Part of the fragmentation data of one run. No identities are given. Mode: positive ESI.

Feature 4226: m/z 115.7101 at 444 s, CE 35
# main peaks [>20%]
70.0659

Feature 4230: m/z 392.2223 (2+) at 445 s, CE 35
# main peaks [>20%]
70.0658,86.0971,101.0714,116.0709,129.0661,149.0236,414.2345
# other peaks [<20%]
57.0706,71.0863,72.0814,84.0814,129.1026,150.0267,155.0820,167.0343,171.0766,244.1662,304.8712

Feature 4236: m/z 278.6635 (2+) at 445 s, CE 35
# main peaks [>20%]
149.0236
# other peaks [<20%]
57.0707,61.0889,70.0659,72.0815,84.0451,101.0715,104.0533,116.0710,129.0661,155.0814,175.1194,255.1451,304.8680,312.1667,329.1927,405.1044,428.2621

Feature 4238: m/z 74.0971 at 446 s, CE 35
# main peaks [>20%]
74.0972
# other peaks [<20%]
50.8531,50.8835,52.7074,52.7633,54.2777,54.6113,54.7137,56.0504,56.0584,59.0175,61.3400,63.0465,66.4191,66.4681,69.2153

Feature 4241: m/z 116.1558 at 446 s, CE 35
# main peaks [>20%]
70.0659
# other peaks [<20%]
71.0692

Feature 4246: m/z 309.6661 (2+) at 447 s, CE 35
# main peaks [>20%]
70.0659,120.0811,177.1025,194.0848,244.1656,414.2352
# other peaks [<20%]
84.0815,86.0606,116.0709,127.0868,129.1025,147.1131,171.0768,207.6216,225.0872,226.1553,301.1871,304.8819

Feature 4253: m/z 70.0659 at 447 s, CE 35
# main peaks [>20%]
70.0659
# other peaks [<20%]
68.0503

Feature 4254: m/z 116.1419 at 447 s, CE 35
# main peaks [>20%]
70.0659
# other peaks [<20%]
71.0693

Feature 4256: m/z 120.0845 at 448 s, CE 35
# main peaks [>20%]
73.0760,74.0793
# other peaks [<20%]
103.0547,120.0809,120.0852

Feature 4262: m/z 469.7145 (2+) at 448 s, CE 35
# main peaks [>20%]
70.0659,86.0608,90.0557,116.0709,127.0870,141.0661,147.0766,155.0813,159.0765,169.0975,171.0766,187.0717,226.1192,268.1300,438.1994,485.2356
# other peaks [<20%]
244.1660,582.2872

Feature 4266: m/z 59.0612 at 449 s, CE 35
# main peaks [>20%]
59.0612
# other peaks [<20%]
57.8276,58.0660

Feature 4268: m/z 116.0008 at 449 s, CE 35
# main peaks [>20%]
70.0658
# other peaks [<20%]
71.0692

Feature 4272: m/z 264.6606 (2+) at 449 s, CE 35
# main peaks [>20%]
70.0659,72.0816,104.0535,127.0870,129.1025,150.0586,157.0974,171.0770,244.1662,372.2243
# other peaks [<20%]
56.0503,86.0970,167.0820,219.0792,246.0968,283.0325,301.1881,304.8702

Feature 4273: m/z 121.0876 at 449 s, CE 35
# main peaks [>20%]
74.0793,121.0877
# other peaks [<20%]
73.0759

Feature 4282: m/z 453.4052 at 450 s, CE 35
# main peaks [>20%]
70.0659,116.0710
# other peaks [<20%]
117.0744

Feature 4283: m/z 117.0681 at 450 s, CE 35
# main peaks [>20%]
70.0659
# other peaks [<20%]
71.0692

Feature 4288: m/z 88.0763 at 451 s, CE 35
# main peaks [>20%]
88.0763
# other peaks [<20%]
52.0335,66.0204,70.0659,72.0451

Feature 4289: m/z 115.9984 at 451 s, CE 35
# main peaks [>20%]
70.0659

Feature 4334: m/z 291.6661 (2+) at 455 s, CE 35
# main peaks [>20%]
60.0452,70.0658,72.0815,84.0451,84.0814,129.1025,209.1287,215.1394,227.1395,232.0815,240.1344,351.1664
# other peaks [<20%]
58.9957,118.0868,129.0659,130.0502,133.0609,193.1333

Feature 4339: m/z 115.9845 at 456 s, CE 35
# main peaks [>20%]
70.0659

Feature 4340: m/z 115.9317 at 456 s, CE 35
# main peaks [>20%]
70.0659

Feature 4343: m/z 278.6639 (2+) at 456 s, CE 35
# main peaks [>20%]
70.0659,72.0815,101.0715,149.0235,175.1191,329.1934,428.2615
# other peaks [<20%]
57.0707,104.0534,116.0710,127.0867,129.0661,215.1140,255.1450,272.1720,312.1667,330.1958,429.2643

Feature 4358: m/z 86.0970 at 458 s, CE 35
# main peaks [>20%]
69.0706,86.0970
# other peaks [<20%]
57.0580,69.0343,75.0864

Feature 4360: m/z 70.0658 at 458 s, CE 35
# main peaks [>20%]
70.0659
# other peaks [<20%]
68.0502

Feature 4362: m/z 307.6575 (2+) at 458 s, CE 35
# main peaks [>20%]
70.0659,127.0870,155.0817,175.1193,329.1930,460.2339
# other peaks [<20%]
86.0971,104.0535,116.0711,143.1184,152.0571,153.1028,195.0746,203.6254,255.1457,272.1730,279.1475,312.1674

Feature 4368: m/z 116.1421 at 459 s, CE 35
# main peaks [>20%]
70.0659
# other peaks [<20%]
71.0693

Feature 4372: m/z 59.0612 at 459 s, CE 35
# main peaks [>20%]
59.0612

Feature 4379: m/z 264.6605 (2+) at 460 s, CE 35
# main peaks [>20%]
70.0659,72.0815,120.0659,129.1025,144.0659,150.0588,171.0768,186.0765,198.0763,202.6363,244.1660,246.0976,301.1880,304.8758,372.2244
# other peaks [<20%]
102.0555,104.0535,204.0866

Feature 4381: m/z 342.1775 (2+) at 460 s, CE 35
# main peaks [>20%]
70.0659,129.1027,278.1482,329.1938,458.2361
# other peaks [<20%]
84.0815,101.0716,110.0719,116.0710,127.0869,129.0662,155.0819,175.1195,244.1663,255.1462,272.1719,278.6503,440.2236

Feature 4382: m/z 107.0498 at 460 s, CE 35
# main peaks [>20%]
107.0497
# other peaks [<20%]
58.0660,81.0455

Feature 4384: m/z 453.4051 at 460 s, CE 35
# main peaks [>20%]
70.0659,116.0711

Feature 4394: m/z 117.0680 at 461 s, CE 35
# main peaks [>20%]
70.0659
# other peaks [<20%]
71.0692,72.0816

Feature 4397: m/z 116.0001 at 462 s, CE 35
# main peaks [>20%]
70.0659

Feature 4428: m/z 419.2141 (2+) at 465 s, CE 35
# main peaks [>20%]
70.0659,127.0868,129.1026,155.0816,187.1079
# other peaks [<20%]
84.0814,86.0970,115.0869,147.1131,149.0236,165.0546,175.1191,197.1035,226.1188,255.1449,278.1486,329.1941,555.2885

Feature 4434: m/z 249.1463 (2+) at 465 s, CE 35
# main peaks [>20%]
70.0659,146.0272,400.2301
# other peaks [<20%]
71.0691,72.0815,73.0848,84.0814,100.0220,104.0709,140.0819,141.1023,175.1192,204.5776,231.0799,255.1439,304.8669,329.1936,401.2334

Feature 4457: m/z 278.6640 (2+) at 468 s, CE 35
# main peaks [>20%]
70.0659,72.0815,149.0236,329.1936
# other peaks [<20%]
57.0707,101.0715,115.0872,127.0867,129.0661,155.0819,158.0928,175.1192,255.1452,261.1087,272.1719,304.8680,312.1673,428.2620

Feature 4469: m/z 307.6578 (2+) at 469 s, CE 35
# main peaks [>20%]
70.0659,127.0870,152.0568,155.0819,175.1193,255.1455,329.1941,460.2341
# other peaks [<20%]
72.0815,84.0816,86.0607,136.0619,158.0926,206.0032,215.1139,272.1719,312.1676,461.2362

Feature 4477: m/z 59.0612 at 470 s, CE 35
# main peaks [>20%]
59.0612
# other peaks [<20%]
58.0660

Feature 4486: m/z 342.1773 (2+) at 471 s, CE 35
# main peaks [>20%]
70.0659,127.0869,278.1484,329.1933,458.2361
# other peaks [<20%]
101.0715,129.0662,129.1026,155.0820,175.1192,244.1662,255.1453,272.1721,278.6500,304.8704,306.6586,312.1675,440.2255

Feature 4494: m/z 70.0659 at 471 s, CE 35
# main peaks [>20%]
70.0659
# other peaks [<20%]
68.0503

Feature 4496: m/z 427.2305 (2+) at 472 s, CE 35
# main peaks [>20%]
70.0659,86.0607,86.0971,101.0714,143.0818,171.0767,187.1077,255.1458,363.2009,363.7019,425.2146,442.2411,443.2458
# other peaks [<20%]
110.0719,156.0772,175.1195,284.1605,612.3452

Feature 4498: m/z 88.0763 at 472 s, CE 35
# main peaks [>20%]
88.0764
# other peaks [<20%]
60.8947,63.8923,70.0659,72.0451

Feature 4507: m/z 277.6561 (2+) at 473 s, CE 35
# main peaks [>20%]
70.0659,329.1932
# other peaks [<20%]
72.0816,84.0813,101.0715,112.0761,113.0715,115.0872,127.0868,130.0864,175.1192,215.1142,255.1453,259.1296,272.1712,277.6559,440.2262,457.2507

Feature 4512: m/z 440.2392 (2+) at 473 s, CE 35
# main peaks [>20%]
70.0659,86.0971,104.0711,127.0870,155.0817,183.1495,212.0950,555.2881,612.3102
# other peaks [<20%]
86.0607,110.0721,128.0903,136.0759,143.0819,171.0767,194.0852,312.1686,613.3142

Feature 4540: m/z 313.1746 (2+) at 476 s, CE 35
# main peaks [>20%]
70.0659,127.0869,249.1455,329.1936,400.2308
# other peaks [<20%]
101.0715,129.0662,141.1025,155.0817,169.0975,175.1193,192.0327,226.1191,249.6471,255.1455,383.2040,401.2330,497.2832

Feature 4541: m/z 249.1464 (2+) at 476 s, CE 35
# main peaks [>20%]
70.0659,400.2305
# other peaks [<20%]
72.0815,73.0849,84.0816,110.0718,132.0118,141.1024,146.0273,148.0609,175.1193,184.1168,203.3781,255.1453,304.8740,312.1672,329.1936,401.2343

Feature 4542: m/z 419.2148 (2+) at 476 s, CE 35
# main peaks [>20%]
70.0659,127.0869,155.0817,286.1514
# other peaks [<20%]
84.0815,129.1025,149.0236,175.1192,187.1081,226.1188,255.1458,278.1484,287.1552,304.8794,329.1941,458.2367,555.2902,612.3125

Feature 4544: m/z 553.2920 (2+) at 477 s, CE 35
# main peaks [>20%]
84.0451,101.0715,127.0870,129.1026,155.0820,157.0977,171.0768,187.1077,223.0641,229.1186,255.1457,286.1399,299.0631,355.0707,382.7061,667.3527,764.4052,821.4307

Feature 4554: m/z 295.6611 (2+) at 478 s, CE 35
# main peaks [>20%]
70.0659,72.0816,74.0608,84.0815,129.1023,130.0863,175.1190,203.1608,204.1061,253.6399,272.1720,304.8671,329.1928
# other peaks [<20%]
84.0451,120.0815,146.0274,150.0915,268.6453

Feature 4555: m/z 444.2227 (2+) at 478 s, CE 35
# main peaks [>20%]
70.0659,86.0607,86.0970,101.0714,120.0811,129.1026,143.0817,171.0766,260.1243,329.1933,380.6953,442.2413
# other peaks [<20%]
84.0814,155.0817,158.0925,175.1195,212.0953,646.3325

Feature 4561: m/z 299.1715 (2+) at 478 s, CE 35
# main peaks [>20%]
70.0659,84.0815,101.0715,110.0717,127.0870,129.1024,209.1039,235.1424,244.1654,301.1869,372.2246
# other peaks [<20%]
129.0662,147.1133,168.0522,226.1189,226.1554,255.1455,526.3027

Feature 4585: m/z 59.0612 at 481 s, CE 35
# main peaks [>20%]
59.0612
# other peaks [<20%]
58.0660

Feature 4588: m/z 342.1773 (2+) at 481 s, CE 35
# main peaks [>20%]
70.0659,127.0869,278.1481,329.1935,458.2360
# other peaks [<20%]
101.0715,129.0660,129.1025,141.0661,155.0817,169.0611,175.1192,202.5835,255.1455,272.1716,278.6494,440.2250,459.2390

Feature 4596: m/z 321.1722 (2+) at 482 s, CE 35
# main peaks [>20%]
70.0659,249.1455,329.1931,400.2307
# other peaks [<20%]
60.0452,69.0707,81.0706,83.0862,95.0862,97.1018,109.1017,127.0869,141.1024,175.1195,249.6471,255.1454,303.3049,312.1661

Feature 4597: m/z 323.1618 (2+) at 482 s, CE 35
# main peaks [>20%]
70.0658,75.0560,84.0450,110.0716,127.0869,129.0661,129.1023,152.0342,167.0815,169.0611,175.1192,186.0876,191.0452,255.1453,307.0329,312.1667,329.1937,460.2344

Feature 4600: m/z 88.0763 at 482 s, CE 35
# main peaks [>20%]
88.0763
# other peaks [<20%]
59.0636,70.0658,72.0451

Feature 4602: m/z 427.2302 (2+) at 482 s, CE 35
# main peaks [>20%]
70.0659,86.0607,86.0971,101.0715,143.0818,171.0766,363.2010,425.2147,442.2411
# other peaks [<20%]
110.0718,129.0662,175.1192,212.1399,255.1456,284.1610,363.7019,443.2450,612.3477

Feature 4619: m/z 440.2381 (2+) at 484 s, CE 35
# main peaks [>20%]
70.0659,86.0971,127.0869,155.0818,555.2894,612.3104
# other peaks [<20%]
86.0607,104.0711,143.0818,171.0766,183.1495,240.1709,250.1551,255.1453,425.2147,442.2422,613.3143,725.3959

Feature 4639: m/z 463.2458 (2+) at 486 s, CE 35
# main peaks [>20%]
70.0659,86.0607,129.1026,147.0766,171.0766,223.0636,225.0430,299.0619,611.3257
# other peaks [<20%]
72.0816,84.0815,110.0718,127.0869,169.0974,359.0278,413.2627,441.2557,583.3325

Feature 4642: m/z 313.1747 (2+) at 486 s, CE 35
# main peaks [>20%]
70.0659,127.0869,249.1453,329.1934,400.2307
# other peaks [<20%]
101.0714,129.0661,141.1023,155.0818,169.0974,175.1193,192.0326,226.1187,249.6470,255.1455,383.2037,401.2336,497.2828

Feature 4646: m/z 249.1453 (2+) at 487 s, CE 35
# main peaks [>20%]
70.0659,72.0816,146.0273,400.2308
# other peaks [<20%]
73.0849,84.0815,100.0220,110.0717,132.0118,134.0273,140.0821,141.1024,148.0605,175.1193,249.1459,255.1452,329.1941,401.2339

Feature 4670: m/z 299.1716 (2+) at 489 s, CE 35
# main peaks [>20%]
70.0659,84.0815,127.0869,129.0662,129.1026,235.1424,244.1661,301.1874,372.2245
# other peaks [<20%]
98.0606,101.0715,110.0716,155.0818,158.0926,235.6442,283.1404,469.2770,526.2968

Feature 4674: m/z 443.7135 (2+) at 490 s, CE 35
# main peaks [>20%]
70.0659,86.0607,101.0715,129.1025,143.0818,171.0769,175.1192,244.1657,255.1453,299.1356,329.1935,379.6848,380.1866,460.2335
# other peaks [<20%]
84.0814,104.0710,212.0951,645.3134

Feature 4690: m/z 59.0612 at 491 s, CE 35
# main peaks [>20%]
59.0612
# other peaks [<20%]
58.0660,58.9960

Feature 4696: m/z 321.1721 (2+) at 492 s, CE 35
# main peaks [>20%]
70.0659,249.1455,329.1935,400.2307
# other peaks [<20%]
60.0452,117.0663,127.0870,141.1024,145.0610,155.0817,169.0972,175.1193,249.6469,255.1454,272.1723,312.1670,401.2338,497.2826

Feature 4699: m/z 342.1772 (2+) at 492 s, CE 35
# main peaks [>20%]
70.0659,110.0718,127.0869,129.1026,155.0818,278.1476,304.8731,329.1937
# other peaks [<20%]
104.0710,116.0711,141.0659,169.0611,175.1193,192.0327,193.0362,203.4013,249.1453,400.2309

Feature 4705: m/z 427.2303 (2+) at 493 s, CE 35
# main peaks [>20%]
70.0659,86.0607,86.0972,101.0715,143.0818,171.0766,284.1607,363.2011,442.2415
# other peaks [<20%]
127.0867,129.0661,175.1192,202.6064,255.1452,304.8638,363.7028,425.2144,443.2437

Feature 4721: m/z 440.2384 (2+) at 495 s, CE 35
# main peaks [>20%]
70.0659,86.0971,127.0869,155.0818,183.1496,555.2896,612.3109
# other peaks [<20%]
86.0607,143.0818,171.0767,175.1193,212.1397,250.1554,255.1455,325.1870,425.2148,442.2415,613.3135

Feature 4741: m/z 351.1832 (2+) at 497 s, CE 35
# main peaks [>20%]
70.0659,72.0815,84.0813,86.0607,86.0971,129.1026,143.1181,186.1242,187.1082,206.3987,266.1302,286.6553,304.8661,418.2043
# other peaks [<20%]
115.0869,139.7144,143.0815,291.1084

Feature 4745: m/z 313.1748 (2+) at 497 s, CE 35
# main peaks [>20%]
70.0659,192.0328,249.1454,329.1935,400.2309
# other peaks [<20%]
110.0720,127.0869,129.0663,141.1022,155.0815,175.1191,193.1339,194.0485,241.0316,249.6467,255.1454,304.8681,401.2340

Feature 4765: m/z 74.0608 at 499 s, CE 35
# main peaks [>20%]
56.0503,57.0344,74.0608
# other peaks [<20%]
54.0311,55.5245,56.8351,61.3099,69.2274,70.1735,72.2717

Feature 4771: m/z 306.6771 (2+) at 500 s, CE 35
# main peaks [>20%]
70.0659,84.0815,110.0717,129.1025,156.0770,213.0986,383.2039
# other peaks [<20%]
72.0815,74.0609,84.0452,127.0872,128.0711,148.0605,175.1193,195.0878,289.1592,304.8765,312.1679

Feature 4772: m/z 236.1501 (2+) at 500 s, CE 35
# main peaks [>20%]
56.0504,70.0659,84.0450,84.0815,129.1026,130.0502,172.0431,218.1026
# other peaks [<20%]
72.0816,98.0604,113.0600,115.0871,148.0428,176.0379,190.0535,194.0488,200.0914,218.0487

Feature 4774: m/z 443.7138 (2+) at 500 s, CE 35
# main peaks [>20%]
70.0659,86.0607,101.0715,143.0818,171.0767,299.1354,329.1937,379.6848,380.1863,460.2340,645.3148
# other peaks [<20%]
68.0503,129.0662,175.1192,255.1453,312.1670,371.1714,588.2931

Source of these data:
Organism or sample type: Bacteroides fragilis
MS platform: Thermo Q-Exactive HF
Preparation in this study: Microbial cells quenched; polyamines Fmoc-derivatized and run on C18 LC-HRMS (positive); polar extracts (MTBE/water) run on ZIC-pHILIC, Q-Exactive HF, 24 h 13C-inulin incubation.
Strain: ATCC 25285
Material: microbial cells
Treatment: 13C-labelled inulin tracer
Time: 24 h
Method: HILIC-HRMS
Study: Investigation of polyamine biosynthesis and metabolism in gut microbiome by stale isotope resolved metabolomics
